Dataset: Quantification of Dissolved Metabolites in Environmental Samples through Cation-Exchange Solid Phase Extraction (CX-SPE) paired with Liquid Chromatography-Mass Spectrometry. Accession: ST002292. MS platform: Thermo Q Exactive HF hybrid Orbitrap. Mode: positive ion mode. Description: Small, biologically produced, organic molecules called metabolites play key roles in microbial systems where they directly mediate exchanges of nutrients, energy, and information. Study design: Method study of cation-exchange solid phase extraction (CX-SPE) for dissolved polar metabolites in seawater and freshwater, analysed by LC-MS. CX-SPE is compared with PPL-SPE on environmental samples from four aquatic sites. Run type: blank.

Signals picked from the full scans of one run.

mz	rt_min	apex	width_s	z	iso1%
87.092	19.23	2.7e5	6	-	-
62.061	19.69	1.5e5	75	-	-
87.092	19.79	2.6e5	4	-	-
144.928	20.15	2.3e5	383	-	-
168.946	21.02	2.6e5	258	-	-
128.954	21.31	2.8e6	370	1	1
139.018	21.31	2.6e5	330	-	-
97.992	21.33	2.2e5	334	-	-
60.058	21.34	5.6e5	87	-	-
179.035	21.34	2.1e5	234	1	5
87.092	21.34	1.7e5	5	-	-
62.982	21.36	3.7e5	389	-	-
61.040	21.39	1.9e5	177	-	-
234.918	21.47	3.6e5	219	-	-
162.009	21.47	2.0e5	734	-	-
274.910	21.47	1.9e5	194	-	-
87.092	21.52	7.1e6	4	-	-
85.077	21.52	4.9e6	3	-	-
111.092	21.52	3.5e6	4	-	-
73.077	21.52	2.1e6	4	-	-
126.103	21.52	2.0e6	4	-	-
97.077	21.52	1.3e6	4	-	-
111.079	21.52	1.1e6	3	-	-
113.108	21.52	7.4e5	6	-	-
109.076	21.52	7.0e5	4	-	-
100.087	21.52	6.9e5	4	-	-
70.066	21.52	6.8e5	4	-	-
117.103	21.52	6.1e5	4	-	-
142.098	21.52	5.4e5	4	-	-
127.087	21.52	5.1e5	4	-	-
99.092	21.52	5.0e5	4	-	-
115.087	21.52	4.9e5	4	-	-
128.082	21.52	4.3e5	4	-	-
89.071	21.52	4.1e5	4	-	-
84.045	21.52	4.1e5	3	-	-
154.098	21.52	3.8e5	3	-	-
151.098	21.52	3.5e5	3	-	-
101.108	21.52	3.3e5	4	-	-
129.102	21.52	3.2e5	4	-	-
138.103	21.52	3.1e5	4	-	-
165.114	21.52	2.6e5	4	-	-
96.081	21.52	2.1e5	4	-	-
131.082	21.52	1.8e5	4	-	-
144.077	21.52	1.7e5	4	-	-
